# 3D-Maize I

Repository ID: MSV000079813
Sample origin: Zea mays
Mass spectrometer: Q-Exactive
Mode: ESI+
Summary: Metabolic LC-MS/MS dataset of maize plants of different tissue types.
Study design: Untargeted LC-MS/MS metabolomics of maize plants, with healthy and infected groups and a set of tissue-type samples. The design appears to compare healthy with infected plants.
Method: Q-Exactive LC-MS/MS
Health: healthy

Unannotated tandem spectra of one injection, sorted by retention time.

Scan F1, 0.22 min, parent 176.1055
strong (>30%): 82.053 95.061 134.073 135.079 150.055 176.106
medium (5-30%): 83.057 83.062 87.045 88.023 93.046 94.054 108.070 120.057 121.103 161.084
weak (<5%): 130.088 148.088

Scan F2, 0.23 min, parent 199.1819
strong (>30%): 100.076 199.181
medium (5-30%): 75.101 83.087 95.087 99.045 101.061 111.045 111.118 114.056 132.077 135.118 155.072

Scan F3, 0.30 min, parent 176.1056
strong (>30%): 82.053 134.073 135.079 176.106
medium (5-30%): 83.062 88.023 93.046 94.054 95.061 108.070 116.072 120.057 150.055 161.085
weak (<5%): 87.045 136.084 153.091

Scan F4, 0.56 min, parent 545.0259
strong (>30%): 145.034 265.023 283.030 327.019 371.009
medium (5-30%): 163.046 233.018 237.024 239.040 255.039 257.052 284.031 301.041 309.009 328.022 372.010 373.011 389.028

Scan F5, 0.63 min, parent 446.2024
strong (>30%): 120.081 166.086
medium (5-30%): 121.084 167.090
weak (<5%): 163.039

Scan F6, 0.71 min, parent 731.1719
strong (>30%): 307.048
medium (5-30%): 205.017 217.019 234.993 308.051 309.086 349.057 361.116 377.080 393.047
weak (<5%): 291.079 293.110

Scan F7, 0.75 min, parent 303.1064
strong (>30%): 101.060 303.105
medium (5-30%): 81.034 85.029 97.029 99.044 102.063 109.029 111.044 127.039 181.086 199.096 213.039 231.050 285.097
weak (<5%): 143.034

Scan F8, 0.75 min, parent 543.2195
strong (>30%): 188.071 205.097
medium (5-30%): 146.060 189.074 206.100

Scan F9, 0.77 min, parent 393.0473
strong (>30%): 234.990 307.047 311.160
medium (5-30%): 149.025 150.027 158.976 163.005 163.041 168.961 174.969 205.016 216.980 217.019 231.015 241.016 247.026 308.050 341.170

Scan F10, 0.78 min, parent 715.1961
strong (>30%): 291.075 309.085 351.096 377.086
medium (5-30%): 158.998 164.037 173.015 177.009 292.082 293.107 310.090 317.117 333.085 335.124 361.110 377.138 378.090
weak (<5%): 182.046

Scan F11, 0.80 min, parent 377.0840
strong (>30%): 163.039 185.021 215.052 291.075 309.085
medium (5-30%): 125.025 158.999 173.015 177.007 191.025 197.042 207.052 219.020 237.028 310.091 333.097 351.096 359.075

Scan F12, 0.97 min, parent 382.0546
strong (>30%): 163.039
medium (5-30%): 85.030 127.041 135.046 145.030 164.044
weak (<5%): 185.045 213.026

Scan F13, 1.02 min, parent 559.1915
strong (>30%): 188.071
medium (5-30%): 146.060 163.039 189.077 205.097
weak (<5%): 144.083

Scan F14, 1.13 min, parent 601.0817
strong (>30%): 163.039 409.022
medium (5-30%): 135.046 164.045 234.968 252.980 303.001 330.991 345.007 363.021 410.033 427.039
weak (<5%): 145.029 391.016

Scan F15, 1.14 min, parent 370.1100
strong (>30%): 163.039
medium (5-30%): 95.050 111.046 133.029 135.045 139.039 145.030 146.061 147.044 151.039 157.050 161.026 162.057 164.036 164.070 177.055 178.058 179.034

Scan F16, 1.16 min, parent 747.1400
strong (>30%): 163.039 231.011 393.053
medium (5-30%): 145.030 164.044 185.022 194.046 232.017 237.009 273.033 377.091 378.090 394.082 429.078
weak (<5%): 201.982 209.166 255.022

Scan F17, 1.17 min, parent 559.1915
strong (>30%): 188.070 205.097
medium (5-30%): 146.060 163.039 189.074
weak (<5%): 206.100

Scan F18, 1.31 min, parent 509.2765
strong (>30%): 112.114 129.139 364.118 509.276
medium (5-30%): 84.082 163.041 307.064 365.126 435.191 492.260
weak (<5%): 113.117 144.082 155.119 163.814 295.724 436.198

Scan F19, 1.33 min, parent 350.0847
strong (>30%): 350.084
medium (5-30%): 85.030 127.040 163.041 188.035 190.050
weak (<5%): 81.035 97.030 101.061 109.029 176.164 185.044 213.151 324.133

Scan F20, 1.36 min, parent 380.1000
strong (>30%): 380.095
medium (5-30%): 163.041 218.045
weak (<5%): 81.034 85.030 97.030 127.041 134.062 147.045 163.029 185.044 206.083 214.126 219.078 267.830 300.890

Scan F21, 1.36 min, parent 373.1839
strong (>30%): 147.044 178.050 194.045 373.184
medium (5-30%): 85.030 127.040 148.049 163.039 164.036 165.040 166.051 177.055 195.136 196.063 201.037 203.056 213.114 357.110

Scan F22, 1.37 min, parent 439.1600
strong (>30%): 163.041 203.053 421.147 439.166
medium (5-30%): 143.020 144.082 147.045 185.044 221.032 229.035 288.074 395.172 422.150
weak (<5%): 161.109

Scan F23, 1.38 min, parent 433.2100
strong (>30%): 155.070 237.112 433.209
medium (5-30%): 83.051 85.030 111.044 135.046 156.076 173.081 177.094 179.070 191.107 193.086 198.022 217.107 219.101 272.027 389.182

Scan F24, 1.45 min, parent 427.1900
strong (>30%): 427.193
medium (5-30%): 85.030 127.041 144.081 147.046
weak (<5%): 116.837 145.051 150.880 163.041 163.062 302.911 382.030

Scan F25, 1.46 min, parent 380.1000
strong (>30%): 380.095
medium (5-30%): 163.041 218.043
weak (<5%): 81.035 85.030 97.030 109.030 127.041 144.082 147.045 153.006 156.130 157.018 185.045 186.024 271.111 337.092 345.112

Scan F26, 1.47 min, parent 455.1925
strong (>30%): 455.192
medium (5-30%): 144.081
weak (<5%): 145.085 147.046 158.998 161.109 163.041 177.008 177.056 237.009 255.021 294.045 335.086 353.093

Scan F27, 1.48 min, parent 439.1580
strong (>30%): 144.081 163.039 203.053 421.146 422.150
medium (5-30%): 145.086 147.046 149.076 161.109 395.173 423.168
weak (<5%): 259.097 261.131

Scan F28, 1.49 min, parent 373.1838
strong (>30%): 178.050 373.183
medium (5-30%): 127.039 144.083 147.046 148.049 150.057 163.039 164.036 165.040 177.055 194.048 195.139 196.060 201.037 203.056 213.115 357.106

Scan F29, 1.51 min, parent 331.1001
strong (>30%): 331.100
medium (5-30%): 81.035 87.045
weak (<5%): 81.071 86.097 127.040 137.061 144.082 147.046 167.072 203.055 213.041 277.265 308.905

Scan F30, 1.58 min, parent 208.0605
strong (>30%): 147.044 178.050 180.066 193.037 208.064
medium (5-30%): 83.050 119.049 131.087 137.047 143.002 149.062 149.096 161.012 163.026 165.042 181.071 183.053 185.015
